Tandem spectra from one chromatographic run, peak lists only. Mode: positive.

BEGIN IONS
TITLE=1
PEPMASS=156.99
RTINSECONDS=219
53.9397 6
74.9380 24
78.9974 16
92.9484 8
97.0079 32
106.9921 85
115.9641 88
125.0025 100
126.9553 7
133.9745 14
END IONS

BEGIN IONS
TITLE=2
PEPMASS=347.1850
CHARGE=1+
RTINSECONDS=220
199.1115 22
214.1350 10
241.1582 100
242.1632 10
314.1875 38
END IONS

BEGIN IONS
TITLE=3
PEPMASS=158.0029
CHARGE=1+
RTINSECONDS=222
55.9351 16
74.9381 5
78.9976 22
97.0080 26
106.9923 100
115.9643 15
117.9598 6
125.0027 89
128.9509 22
135.9455 10
146.9613 5
END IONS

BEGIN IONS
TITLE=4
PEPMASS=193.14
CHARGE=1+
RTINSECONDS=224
72.0449 4
100.0760 8
119.0493 100
120.0525 15
193.1415 11
END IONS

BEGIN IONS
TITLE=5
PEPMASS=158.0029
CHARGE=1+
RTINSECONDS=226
55.9351 18
74.9380 6
78.9975 19
90.9480 4
97.0079 31
106.9921 100
115.9642 14
117.9596 5
125.0025 97
128.9507 20
135.9453 10
146.9612 6
END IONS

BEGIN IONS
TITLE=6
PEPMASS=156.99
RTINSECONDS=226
53.9397 5
61.0112 4
72.9376 5
74.9380 31
78.9975 17
92.9484 9
97.0078 32
106.9921 89
115.9641 91
125.0025 100
126.9553 7
133.9503 4
133.9745 16
END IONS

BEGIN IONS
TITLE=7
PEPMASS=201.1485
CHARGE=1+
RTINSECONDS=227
57.0341 26
57.0705 100
67.0548 9
89.0600 12
103.0756 5
109.1013 11
127.1117 18
145.1221 9
201.1489 12
END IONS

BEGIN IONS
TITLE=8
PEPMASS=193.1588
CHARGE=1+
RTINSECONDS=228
69.0703 5
71.0496 14
79.0546 6
81.0704 14
83.0859 5
91.0544 4
93.0702 20
95.0858 19
105.0701 24
107.0858 69
107.9599 5
109.1014 9
111.0806 21
119.0492 22
119.0856 35
121.1014 9
123.0804 11
123.1168 9
133.1011 38
135.0438 7
135.1167 100
136.1200 6
137.0116 4
137.0960 18
147.1166 7
151.1114 5
175.1480 72
193.1584 62
END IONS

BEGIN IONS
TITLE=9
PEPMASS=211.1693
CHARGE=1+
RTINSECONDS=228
67.0545 4
71.0497 63
81.0702 16
83.0860 5
93.0702 4
95.0858 25
99.0808 5
105.0702 32
107.0857 100
108.0893 7
109.1013 7
119.0856 15
121.1018 12
123.1169 5
125.0960 17
133.1013 22
135.1167 37
137.0963 4
147.1168 4
153.1270 5
170.9152 7
175.1480 27
187.9169 5
188.9254 17
193.1584 6
205.9264 5
END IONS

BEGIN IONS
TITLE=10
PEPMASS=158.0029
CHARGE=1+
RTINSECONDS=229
55.9351 17
74.9380 6
78.9975 19
97.0079 32
106.9921 100
115.9642 16
117.9596 6
125.0025 100
128.9507 20
135.9452 10
146.9612 6
END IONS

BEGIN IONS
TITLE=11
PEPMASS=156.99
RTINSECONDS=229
53.9398 6
72.9376 4
74.9380 29
78.9975 18
92.9484 8
97.0079 31
106.9922 92
113.9638 4
115.9642 91
125.0025 100
126.9554 7
133.9745 17
END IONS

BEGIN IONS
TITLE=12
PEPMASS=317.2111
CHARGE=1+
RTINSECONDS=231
81.0703 8
93.0701 26
95.0860 13
105.0702 9
107.0858 39
109.0649 10
119.0855 35
121.0652 12
121.1017 12
123.1167 10
131.0854 8
133.0648 100
133.1011 24
135.0805 9
135.1166 8
145.1010 9
147.0799 14
147.1165 9
159.0802 9
161.0962 22
163.0753 33
163.1120 13
173.1326 10
183.1171 8
257.1533 9
281.1904 25
299.1996 25
317.2086 40
END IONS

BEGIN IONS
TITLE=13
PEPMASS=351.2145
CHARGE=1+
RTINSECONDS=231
60.9944 5
79.0218 7
81.0702 10
123.1175 5
133.1018 8
134.1335 5
186.2311 6
219.1222 6
320.7740 5
351.2129 100
END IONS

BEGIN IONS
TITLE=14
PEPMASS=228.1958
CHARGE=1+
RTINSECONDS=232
55.0549 19
57.0705 5
67.0549 33
69.0704 19
81.0703 46
83.0859 44
85.0651 5
93.0701 11
95.0859 100
97.0651 6
97.1015 20
105.0700 6
107.0857 9
109.1013 63
111.0805 4
119.0854 15
123.1167 10
133.1009 21
137.0958 6
142.9503 12
147.1165 12
175.1474 22
210.1848 4
212.0651 25
END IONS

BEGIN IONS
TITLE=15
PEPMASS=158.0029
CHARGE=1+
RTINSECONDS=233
55.9351 15
57.0706 7
74.9381 6
78.9975 20
97.0079 29
102.0916 26
106.9922 100
115.9642 13
117.9596 6
125.0026 86
128.9508 19
135.9453 10
146.9613 5
END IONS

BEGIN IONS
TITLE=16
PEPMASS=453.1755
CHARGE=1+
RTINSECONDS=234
55.0549 8
83.0496 15
111.0443 22
127.0754 8
149.0232 33
155.0701 94
156.0736 4
193.0494 100
194.0526 5
237.0755 34
255.0861 14
281.1017 24
409.1477 4
END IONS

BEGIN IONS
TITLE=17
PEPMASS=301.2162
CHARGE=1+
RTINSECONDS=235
95.0857 17
105.0701 23
111.0808 25
119.0857 22
131.0854 18
145.1012 19
157.1009 19
171.1169 17
173.0960 43
173.1325 19
185.0960 17
187.1114 21
188.1192 30
189.1264 16
197.0961 86
198.0994 17
199.1479 87
211.1116 18
213.1277 24
214.1350 17
240.2324 18
255.2104 27
265.1945 16
267.1741 100
268.1779 30
271.2053 18
283.2057 37
301.2148 37
END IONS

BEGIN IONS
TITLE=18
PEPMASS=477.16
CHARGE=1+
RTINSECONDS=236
64.9986 6
65.0016 35
82.8784 4
270.9956 5
477.1625 100
END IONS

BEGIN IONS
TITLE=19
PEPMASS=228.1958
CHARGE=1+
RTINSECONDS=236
55.0549 15
57.0705 4
67.0548 31
69.0705 20
81.0703 45
83.0859 37
93.0702 11
95.0859 100
96.0893 4
97.0651 4
97.1013 23
105.0700 5
107.0854 11
109.1014 52
119.0854 10
123.1169 9
133.1012 12
147.1170 8
171.1170 4
175.1487 23
212.0641 8
END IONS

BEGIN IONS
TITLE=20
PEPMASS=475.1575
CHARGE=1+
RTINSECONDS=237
64.1575 17
95.0855 1
118.5863 1
195.7300 1
423.0079 1
475.1569 100
END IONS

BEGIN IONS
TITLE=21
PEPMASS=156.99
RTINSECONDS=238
53.9398 5
74.9380 29
78.9975 16
92.9484 10
97.0079 29
102.0916 4
106.9922 80
113.9639 4
115.9641 95
125.0025 100
126.9554 7
133.9745 18
END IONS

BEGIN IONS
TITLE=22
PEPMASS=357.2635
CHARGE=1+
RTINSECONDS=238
55.0549 18
67.0548 63
69.0705 28
71.0496 10
79.0547 16
81.0703 100
83.0859 24
85.0654 10
91.0545 12
93.0701 23
95.0858 96
97.0649 4
97.1016 5
105.0699 10
107.0858 25
109.1014 57
111.0805 6
119.0854 13
121.1014 29
123.1169 15
131.0856 5
133.1011 13
135.1168 22
147.1166 13
149.1322 5
161.1324 12
END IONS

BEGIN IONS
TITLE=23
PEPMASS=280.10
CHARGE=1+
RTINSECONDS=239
81.0703 6
95.0857 4
149.0234 11
201.0463 30
202.0493 7
219.0566 100
220.0603 17
280.0963 99
END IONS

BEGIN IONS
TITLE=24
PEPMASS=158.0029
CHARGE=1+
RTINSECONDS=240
55.9351 15
74.9380 5
78.9975 20
97.0079 28
102.0916 9
106.9922 100
115.9642 15
117.9596 6
125.0026 91
128.9508 18
135.9453 9
146.9612 5
END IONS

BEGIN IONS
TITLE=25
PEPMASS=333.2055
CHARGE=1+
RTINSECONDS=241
81.0699 5
95.0860 5
105.0699 4
111.0807 16
119.0852 5
121.1018 4
145.1006 4
157.1016 7
163.0746 6
188.1196 14
199.1479 13
201.1631 22
217.1204 5
227.1792 7
245.1903 13
267.1739 100
268.1752 12
282.1982 5
287.1989 5
300.2080 65
333.2033 22
END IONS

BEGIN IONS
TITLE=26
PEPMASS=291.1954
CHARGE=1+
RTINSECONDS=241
55.0549 46
57.0342 25
67.0550 36
79.0547 60
81.0704 92
83.0861 28
91.0545 36
93.0702 42
95.0858 34
97.1015 52
105.0702 40
107.0856 43
109.0650 47
117.0701 48
119.0856 100
121.0649 35
121.1013 31
125.0962 27
131.0855 54
135.0804 75
145.1013 58
147.0804 80
149.0959 27
151.0750 40
161.0961 34
249.1476 29
273.1841 40
291.1935 31
END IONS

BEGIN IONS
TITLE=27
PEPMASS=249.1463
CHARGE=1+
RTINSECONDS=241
175.1094 13
203.9379 4
208.9431 4
217.1196 100
226.9262 8
END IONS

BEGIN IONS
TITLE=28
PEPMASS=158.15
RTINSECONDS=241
55.9351 20
78.9975 20
90.9481 4
97.0079 33
102.0916 9
106.9922 100
117.9596 9
125.0026 99
128.9508 25
135.9453 12
146.9612 7
153.9557 4
158.1538 18
END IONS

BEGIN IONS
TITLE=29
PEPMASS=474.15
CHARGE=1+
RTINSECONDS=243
133.0284 4
149.0232 100
150.0266 11
175.0388 14
193.0493 49
194.0528 8
219.0650 4
341.0651 42
342.0684 15
359.0757 26
360.0794 8
385.0915 42
386.0948 15
429.1176 16
430.1198 8
END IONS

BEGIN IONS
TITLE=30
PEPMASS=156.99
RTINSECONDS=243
53.9398 4
64.0411 4
74.9381 33
78.9975 18
92.9484 10
97.0079 31
106.9922 85
115.9642 100
125.0026 99
126.9554 6
133.9746 17
END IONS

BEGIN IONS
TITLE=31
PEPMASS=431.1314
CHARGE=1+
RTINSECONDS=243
63.8851 16
73.8773 5
97.0656 6
118.0989 5
258.1899 5
431.1307 100
END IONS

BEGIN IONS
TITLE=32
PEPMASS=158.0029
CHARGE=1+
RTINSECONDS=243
55.9351 15
74.9381 7
78.9975 19
97.0079 29
102.0916 7
106.9922 100
115.9642 16
117.9596 7
125.0025 92
128.9507 17
135.9452 8
146.9611 4
END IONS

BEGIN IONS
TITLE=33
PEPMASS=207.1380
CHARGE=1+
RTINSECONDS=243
55.0549 4
67.0548 17
69.0703 5
79.0547 30
81.0704 16
91.0546 25
93.0703 100
95.0496 6
95.0861 6
105.0701 16
107.0858 9
115.9642 15
119.0857 12
123.0807 4
129.0698 7
133.1010 6
143.0857 4
145.1013 9
147.1167 69
148.1201 4
161.1323 9
171.1167 18
174.9846 6
184.9691 26
189.1272 13
207.1376 11
END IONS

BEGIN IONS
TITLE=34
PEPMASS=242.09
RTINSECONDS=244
165.0696 7
183.0804 42
197.0960 24
199.0753 30
210.0672 8
211.0752 100
212.0830 21
215.1067 7
225.0907 37
227.0700 34
228.0776 25
242.0934 81
END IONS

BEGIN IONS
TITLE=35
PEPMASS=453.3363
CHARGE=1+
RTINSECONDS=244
64.8925 15
81.0704 12
93.0702 4
95.0858 19
107.0855 11
109.1014 14
119.0856 14
121.1013 13
123.1168 4
133.1010 15
135.1167 12
145.1009 6
147.1166 12
159.1170 10
161.1321 13
163.1473 5
173.1323 5
175.1485 4
185.1324 100
186.1357 9
187.1481 23
189.1636 15
199.1480 16
201.1644 5
203.1794 15
231.1377 4
407.3291 14
END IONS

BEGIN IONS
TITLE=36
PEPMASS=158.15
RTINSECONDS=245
55.9351 18
78.9975 18
97.0079 30
102.0917 5
106.9922 100
117.9597 9
125.0026 94
128.9508 22
135.9453 12
146.9613 6
158.1539 13
END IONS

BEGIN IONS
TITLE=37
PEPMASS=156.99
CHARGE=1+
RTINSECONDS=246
74.9380 33
78.9975 16
92.9484 9
97.0079 28
106.9922 77
115.9642 100
125.0025 89
126.9554 6
133.9745 18
END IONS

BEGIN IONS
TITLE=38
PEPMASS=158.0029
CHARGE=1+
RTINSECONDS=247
55.9351 15
74.9380 6
78.9975 19
97.0079 31
102.0916 5
106.9922 98
115.9642 17
117.9596 7
125.0025 100
128.9507 19
135.9452 9
146.9612 5
END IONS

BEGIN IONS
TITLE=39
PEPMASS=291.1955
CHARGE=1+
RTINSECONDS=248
55.0549 50
65.0368 27
67.0550 27
69.0705 12
79.0547 38
81.0704 69
83.0861 19
91.0547 29
93.0704 30
95.0861 24
97.1015 42
105.0704 35
107.0859 40
109.1015 28
117.0701 42
119.0856 81
121.0652 22
125.0965 30
131.0857 34
133.1012 13
135.0809 29
143.0859 12
145.1013 39
147.0802 100
159.1172 22
161.0964 24
249.1482 13
273.1850 29
END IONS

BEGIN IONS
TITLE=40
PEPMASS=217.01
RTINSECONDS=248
61.0113 16
79.0215 5
139.0004 7
155.0698 6
157.0108 100
159.1166 14
174.9845 6
END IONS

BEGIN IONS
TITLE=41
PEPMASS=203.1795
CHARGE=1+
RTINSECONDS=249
67.0548 4
69.0704 6
81.0704 19
84.9602 30
91.0546 4
93.0702 12
95.0859 53
105.0702 17
107.0858 31
109.1014 35
119.0857 16
121.1013 21
123.1167 8
133.1012 20
135.1169 4
145.1011 3
147.1167 38
161.1323 20
162.9737 7
175.1483 10
180.9842 5
203.1793 100
END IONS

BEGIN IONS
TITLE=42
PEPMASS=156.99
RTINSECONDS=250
53.9398 4
74.9381 32
78.9975 15
92.9485 10
97.0079 34
106.9922 87
115.9642 97
125.0026 100
126.9554 6
133.9746 18
END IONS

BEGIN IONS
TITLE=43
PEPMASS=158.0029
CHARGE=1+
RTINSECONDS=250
55.9351 15
74.9381 8
78.9975 20
97.0079 28
102.0916 5
106.9922 100
115.9642 19
117.9596 7
125.0026 96
128.9508 17
135.9453 9
146.9611 5
END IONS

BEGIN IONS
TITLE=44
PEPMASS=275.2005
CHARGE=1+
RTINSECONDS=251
55.0549 25
67.0548 24
69.0704 23
79.0547 30
81.0703 50
83.0859 11
91.0546 58
93.0703 44
95.0858 40
105.0701 79
107.0858 30
109.0652 21
109.1015 27
117.0702 10
119.0855 81
121.1013 30
123.0805 20
131.0856 27
133.1010 100
135.1161 19
145.1013 41
147.1166 70
149.0954 10
159.1165 26
161.1325 24
163.1114 21
173.1320 10
275.2001 91
END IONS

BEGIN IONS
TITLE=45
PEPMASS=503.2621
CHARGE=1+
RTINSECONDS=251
185.0422 7
196.0415 4
203.0526 97
473.2526 27
503.2599 100
END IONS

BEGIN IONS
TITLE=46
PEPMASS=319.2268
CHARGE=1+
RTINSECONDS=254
81.0703 29
93.0703 41
95.0858 40
105.0700 86
107.0857 48
109.1014 22
113.0599 24
119.0857 43
121.1014 32
131.0855 71
145.1012 90
147.1173 31
157.1010 56
159.1168 100
161.1323 38
171.1168 55
173.1323 94
183.1167 23
185.1324 22
187.1482 62
197.1324 26
199.1480 24
201.1635 24
211.1474 38
229.1583 50
237.1637 54
255.1749 36
283.2053 27
END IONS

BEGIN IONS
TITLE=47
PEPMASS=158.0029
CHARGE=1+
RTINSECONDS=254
55.9351 15
74.9381 8
78.9975 19
97.0079 30
102.0917 4
106.9922 100
115.9642 21
117.9597 8
125.0026 94
128.9508 17
135.9453 8
146.9613 4
END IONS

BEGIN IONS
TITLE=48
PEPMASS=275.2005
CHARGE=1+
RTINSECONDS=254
55.0549 21
67.0548 27
69.0705 22
79.0548 22
81.0703 51
83.0861 17
91.0546 52
93.0703 41
95.0859 33
105.0701 79
107.0857 34
109.0651 14
109.1014 18
117.0703 13
119.0857 79
121.1013 22
131.0855 24
133.1012 86
135.1164 11
145.1012 34
147.1167 72
149.0959 19
159.1166 23
161.1323 21
163.1116 14
173.1322 18
257.1898 13
275.2000 100
END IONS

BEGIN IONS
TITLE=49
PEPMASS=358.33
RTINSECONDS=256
72.0814 18
285.0388 5
287.0552 4
299.0547 8
300.0262 10
300.0626 5
301.0337 6
313.0339 15
315.0500 12
328.0577 55
329.0293 22
343.0447 16
344.0525 100
END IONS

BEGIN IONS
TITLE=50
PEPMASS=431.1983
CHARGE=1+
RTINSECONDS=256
195.0919 12
220.0868 100
221.0899 7
237.1132 24
313.1446 55
314.1472 6
431.1977 97
END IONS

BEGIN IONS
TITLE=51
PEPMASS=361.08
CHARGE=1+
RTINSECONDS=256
63.9521 6
286.0424 5
300.0576 7
301.0643 5
302.0382 5
314.0373 15
316.0529 5
327.0450 4
328.0575 5
329.0611 53
330.0319 18
330.0644 13
331.0350 5
344.0498 12
345.0557 100
346.0578 26
361.0818 23
END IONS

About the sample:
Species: Euphorbiaceae
Acquired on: Q-Exactive Plus
Preparation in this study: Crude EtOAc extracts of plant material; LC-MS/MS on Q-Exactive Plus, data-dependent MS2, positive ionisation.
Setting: New Caledonia
Method: Q-Exactive Plus, ddMS2, positive mode
Extract: ethyl acetate
Material: plant crude extract
Study: New Caledonian Euphorbiaceae part2
